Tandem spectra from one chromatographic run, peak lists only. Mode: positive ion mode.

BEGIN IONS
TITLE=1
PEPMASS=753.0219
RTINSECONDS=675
99.0809 59
115.0754 38
117.0902 100
157.1232 32
166.1278 44
175.1345 75
177.1163 35
186.1248 33
233.1761 51
366.2330 31
382.2268 32
409.2667 59
447.3079 32
476.2891 32
496.3250 38
533.3465 43
563.3781 32
583.3868 42
643.9255 35
708.9744 32
719.6738 49
728.4961 33
END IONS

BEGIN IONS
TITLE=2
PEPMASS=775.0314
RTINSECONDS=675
108.0865 45
117.0907 100
175.1263 61
186.1245 45
351.2253 57
380.2476 75
409.2777 50
438.2882 69
447.2852 56
467.3020 88
496.3308 52
496.8309 68
525.3451 74
554.3682 42
582.3837 46
583.3869 46
612.4194 49
629.8979 44
670.4469 58
732.2336 56
732.4899 58
771.4773 54
END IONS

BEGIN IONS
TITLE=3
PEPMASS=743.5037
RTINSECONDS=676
87.0455 12
99.0812 15
117.0934 19
175.1328 16
186.1258 9
233.1776 15
409.2725 7
438.2887 8
446.2888 8
447.2819 7
461.2921 10
467.3075 16
467.8189 8
496.3294 8
504.3217 8
519.3305 10
525.3488 9
554.3768 8
562.3721 9
706.7320 12
710.6612 10
743.4999 100
END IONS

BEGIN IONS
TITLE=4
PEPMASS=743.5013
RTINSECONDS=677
99.0791 9
115.0730 8
117.0922 16
157.1195 9
233.1747 19
380.2437 7
417.2621 8
438.2911 9
489.3237 8
496.3350 9
525.3436 8
563.8633 8
569.3696 9
576.3896 9
583.3973 8
592.3824 7
605.4070 7
612.4113 9
706.7263 8
706.9725 11
740.0034 8
743.5009 100
END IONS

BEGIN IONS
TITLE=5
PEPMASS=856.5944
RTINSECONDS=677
117.0904 11
157.1233 8
233.1751 5
307.2606 5
431.2789 6
438.2858 5
460.3053 6
467.3032 7
489.3233 7
496.3287 8
525.3542 8
547.3629 5
554.3736 6
576.3824 8
583.3936 5
605.4020 5
812.5393 7
812.7939 11
813.0389 14
813.2963 8
853.5701 6
856.5895 100
END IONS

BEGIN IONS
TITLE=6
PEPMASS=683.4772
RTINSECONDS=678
117.0913 100
157.1202 31
351.2246 32
388.2453 38
409.2666 33
409.7784 31
438.2915 38
438.7855 30
460.2981 31
474.6529 24
496.3286 31
505.3333 32
526.3538 24
533.3504 39
551.3246 42
563.3765 40
678.4632 25
681.0495 39
681.2324 33
681.3884 43
681.4464 42
681.6431 28
END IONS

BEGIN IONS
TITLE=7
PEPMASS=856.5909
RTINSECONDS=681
117.0921 9
157.1222 7
175.1343 8
307.2610 5
380.2445 5
431.2803 7
438.2887 9
447.2910 6
467.3110 11
489.3228 8
525.3526 6
547.3635 6
547.8688 5
554.3746 6
795.5425 6
812.5380 6
812.7958 12
813.0444 13
813.3007 11
853.5939 7
854.5816 5
856.5908 100
END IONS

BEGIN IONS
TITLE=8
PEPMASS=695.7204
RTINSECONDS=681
99.0819 5
117.0908 5
175.1353 7
380.2458 5
391.2312 6
439.2838 7
467.3086 8
496.3377 9
497.3260 5
525.3483 11
526.3564 5
555.3639 8
583.3953 7
583.9123 6
584.3864 7
613.4078 7
641.4327 5
670.4517 5
671.4482 6
692.6513 6
693.4593 5
695.7188 100
END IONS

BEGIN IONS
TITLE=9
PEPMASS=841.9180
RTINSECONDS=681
117.0908 9
186.1235 6
233.1729 9
380.2449 6
409.2661 12
409.7706 6
438.2889 11
447.2894 6
467.3078 13
496.3311 13
496.8304 8
525.3466 7
554.3703 10
554.8752 7
583.3897 9
583.8942 7
641.4315 9
795.5416 7
801.5373 7
801.7903 8
802.0377 11
841.9144 100
END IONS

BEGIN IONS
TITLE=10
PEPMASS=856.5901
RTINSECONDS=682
99.0804 5
117.0905 9
157.1202 5
175.1326 9
438.2867 5
460.2953 5
467.3042 6
489.3253 5
489.8294 6
496.3300 7
525.3488 8
547.3647 7
554.8751 5
576.3879 5
583.3998 5
737.4996 5
812.5422 5
812.7947 17
813.0441 10
813.2960 11
854.5844 5
856.5901 100
END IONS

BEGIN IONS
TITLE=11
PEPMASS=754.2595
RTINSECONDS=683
108.0863 5
115.0762 7
117.0904 12
133.0847 5
175.1338 12
409.2674 5
411.2658 5
429.2757 5
438.2846 10
438.7906 6
467.3065 7
496.8370 6
505.3387 5
525.3517 6
554.3765 5
556.8511 5
583.4056 6
612.4100 7
641.4276 5
737.4976 5
741.4545 5
754.2567 100
END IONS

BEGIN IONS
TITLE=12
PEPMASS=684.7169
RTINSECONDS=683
108.0887 7
117.0909 10
175.1336 7
186.1248 7
233.1757 6
380.2484 6
438.2863 10
467.3140 11
475.3105 9
496.3282 7
496.8304 10
525.3419 8
554.3701 6
554.8677 7
563.3743 5
612.4056 7
612.9167 6
620.4150 7
621.4111 9
679.4550 8
681.4568 13
684.7140 100
END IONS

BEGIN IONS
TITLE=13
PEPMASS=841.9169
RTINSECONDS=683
117.0914 7
175.1340 9
186.1237 7
380.2455 8
409.2679 10
438.2900 13
467.3103 10
496.3296 11
496.8318 6
525.3466 9
525.8475 6
554.3730 10
554.8746 6
583.3925 7
583.8932 7
612.4136 9
641.4299 7
679.4598 6
795.5439 6
801.7866 8
802.0382 7
841.9145 100
END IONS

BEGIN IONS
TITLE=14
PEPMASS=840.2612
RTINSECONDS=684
108.0852 39
117.0920 62
157.1246 34
175.1322 43
186.1229 42
233.1750 38
380.2440 34
409.2682 33
438.2879 58
447.2947 32
467.3107 68
496.3300 71
525.3510 100
525.8514 37
554.3714 52
583.9009 32
612.4139 34
679.4594 32
795.5524 42
801.7932 48
802.0336 46
802.2886 32
END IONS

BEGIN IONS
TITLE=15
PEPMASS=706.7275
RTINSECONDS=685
175.1341 10
331.2080 7
409.2675 17
432.2747 9
438.2965 7
438.7883 9
461.2806 10
467.3029 10
467.8111 8
496.3269 11
519.3348 11
525.3535 11
525.8557 8
553.3546 8
554.3694 13
555.3708 8
577.3595 9
583.3927 9
606.4008 7
671.4429 9
693.4602 9
706.7275 100
END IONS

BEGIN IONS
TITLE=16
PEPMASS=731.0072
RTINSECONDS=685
108.0861 65
115.0778 46
117.0898 89
133.0876 45
175.1350 88
186.1241 48
447.2910 56
466.3033 49
468.3054 47
512.3235 52
525.3564 47
525.8491 58
541.3519 48
685.4580 55
686.4415 58
695.4798 56
695.9612 53
728.2783 52
728.4902 100
728.7369 79
729.0107 48
729.4908 46
END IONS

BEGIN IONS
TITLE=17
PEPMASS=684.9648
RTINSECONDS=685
108.0863 7
117.0897 11
175.1340 14
371.2449 7
388.2474 7
389.2494 7
409.2648 8
409.7684 9
417.2643 7
438.2893 11
447.2913 7
467.3157 11
496.3315 9
505.3301 7
525.3486 10
525.8483 8
554.3668 9
583.3914 8
612.4210 8
621.4206 9
681.4487 11
684.9625 100
END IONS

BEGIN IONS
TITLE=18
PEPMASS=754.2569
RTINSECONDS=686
117.0908 16
133.0873 5
175.1349 6
233.1750 8
371.2431 7
380.2524 5
438.2844 6
451.2477 4
467.3069 10
496.3300 9
505.3330 4
525.3510 11
583.3948 7
585.3685 5
612.4202 6
612.9135 4
614.3992 4
621.4088 4
679.4512 5
683.4149 6
750.5034 5
754.2571 100
END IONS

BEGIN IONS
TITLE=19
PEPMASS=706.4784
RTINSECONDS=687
99.0820 15
117.0907 10
157.1036 8
175.1323 17
380.2486 9
431.2684 9
438.2860 15
447.2936 16
461.2945 9
467.3008 10
496.3259 11
519.3252 12
525.3516 27
577.3721 15
583.3893 12
607.3948 13
612.4160 11
635.4157 10
641.9383 9
679.4541 9
693.4636 9
706.4728 100
END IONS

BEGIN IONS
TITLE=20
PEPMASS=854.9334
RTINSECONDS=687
99.0824 38
117.0893 77
157.1206 38
175.1330 54
186.1264 33
307.2652 45
409.2700 55
438.2886 33
447.2932 47
467.3113 68
489.3155 49
496.3278 41
518.3432 54
525.3494 63
547.3585 43
583.3876 43
737.5024 41
795.5438 34
812.5435 55
812.7900 100
813.0388 84
813.2930 55
END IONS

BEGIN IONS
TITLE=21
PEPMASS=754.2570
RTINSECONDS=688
117.0910 6
157.1223 5
175.1349 6
371.2406 5
393.2102 6
409.2624 9
438.2859 10
467.3097 11
467.8123 7
496.3291 13
525.3463 5
547.3690 5
554.3762 10
556.3500 6
563.3766 6
583.3918 7
621.4236 5
643.4131 5
683.4181 5
737.4773 4
741.4495 5
754.2587 100
END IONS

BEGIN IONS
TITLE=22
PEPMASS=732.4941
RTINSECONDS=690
99.0817 7
117.0864 8
175.1328 7
233.1759 6
380.2475 6
403.2516 6
409.2661 10
435.2839 6
438.2848 6
460.2971 9
467.2961 7
467.8061 6
518.3466 5
525.3517 8
533.8605 6
548.3583 5
555.3594 8
562.3667 7
612.4078 7
679.4551 6
695.9648 6
732.4935 100
END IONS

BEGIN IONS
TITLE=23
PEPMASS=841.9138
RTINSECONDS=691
117.0903 7
175.1329 6
186.1266 5
380.2455 5
409.2680 8
438.2876 8
438.7912 7
447.2936 6
467.3086 12
496.3332 10
525.3481 9
525.8506 6
554.3728 7
554.8744 6
583.3939 7
583.8937 5
612.4131 6
641.4348 7
795.5480 6
801.7869 6
802.0370 6
841.9135 100
END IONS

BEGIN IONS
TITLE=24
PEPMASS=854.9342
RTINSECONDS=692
99.0821 50
117.0931 95
157.1032 58
175.1317 51
186.1298 49
233.1758 47
307.2636 77
409.2637 63
431.2745 54
438.2886 78
467.3057 100
496.3275 78
496.8354 56
518.3424 56
554.3700 54
583.3849 48
699.4725 51
812.5402 71
812.7886 94
813.0452 97
813.3009 50
839.5695 48
END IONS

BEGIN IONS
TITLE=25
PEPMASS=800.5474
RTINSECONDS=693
99.0806 71
117.0929 54
157.1229 56
177.1152 50
307.2613 43
409.2720 44
469.2966 44
497.3224 55
511.3394 66
525.3544 43
613.4086 51
642.4283 44
694.4465 44
716.4611 52
743.5005 48
754.7643 44
757.5026 45
765.2557 57
765.5187 98
797.7905 100
798.2821 57
798.5294 55
END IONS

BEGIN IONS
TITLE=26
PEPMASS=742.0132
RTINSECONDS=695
117.0912 100
175.1338 52
186.1248 56
389.2357 53
438.2883 54
447.2826 60
467.3091 71
467.8083 48
496.3291 80
505.3337 75
523.3172 49
525.3490 76
534.3438 51
554.8784 61
592.3770 47
612.4072 51
612.9219 50
621.4050 51
639.3826 47
650.4167 48
697.4304 50
737.4920 73
END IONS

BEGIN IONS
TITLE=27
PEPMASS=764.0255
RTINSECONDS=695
99.0817 64
117.0908 53
157.1214 48
166.0924 48
175.1326 62
233.1772 51
409.2680 86
438.2907 69
467.3110 100
496.3325 60
548.3529 53
554.3680 61
554.8719 64
578.3672 60
583.3917 54
607.3894 53
669.3919 51
670.4589 49
721.2432 72
721.4786 79
727.4402 56
762.5140 71
END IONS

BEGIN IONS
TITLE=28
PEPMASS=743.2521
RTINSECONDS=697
117.0901 5
175.1326 5
233.1745 4
313.1989 4
349.1879 5
409.2663 6
429.2820 5
438.2776 6
447.2878 5
467.3083 6
467.8101 5
496.3387 8
505.8191 5
525.3488 6
538.3484 4
554.3793 6
554.8806 6
563.3725 7
583.3885 5
621.3965 5
679.4487 7
743.2498 100
END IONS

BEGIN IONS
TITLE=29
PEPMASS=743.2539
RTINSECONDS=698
115.0751 6
117.0892 8
175.1330 5
349.1852 5
351.2254 5
380.2432 5
438.2880 9
447.2910 5
467.8041 5
496.3291 8
505.3273 5
525.3502 6
554.3756 7
583.3957 4
612.4113 5
621.3983 6
641.4328 5
679.4442 7
679.9464 6
737.5043 6
737.9977 5
743.2486 100
END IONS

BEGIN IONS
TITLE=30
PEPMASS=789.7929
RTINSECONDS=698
99.0791 78
115.0765 58
117.0890 91
133.0863 49
175.1339 75
177.1136 66
307.2603 46
438.2896 48
497.3310 70
504.3214 47
598.4011 63
650.4312 55
657.4321 62
707.4834 60
743.5016 55
753.9983 88
754.2548 88
754.5011 88
787.0305 88
787.2794 98
787.5374 68
787.7819 100
END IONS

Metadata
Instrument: maXis
Sample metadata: method: no injection blank; run type: blank
Project: GFOP - Food - Plate15 grain
Keywords: Global FoodOmics, GFOP, food, grain, metabolome, microbiome
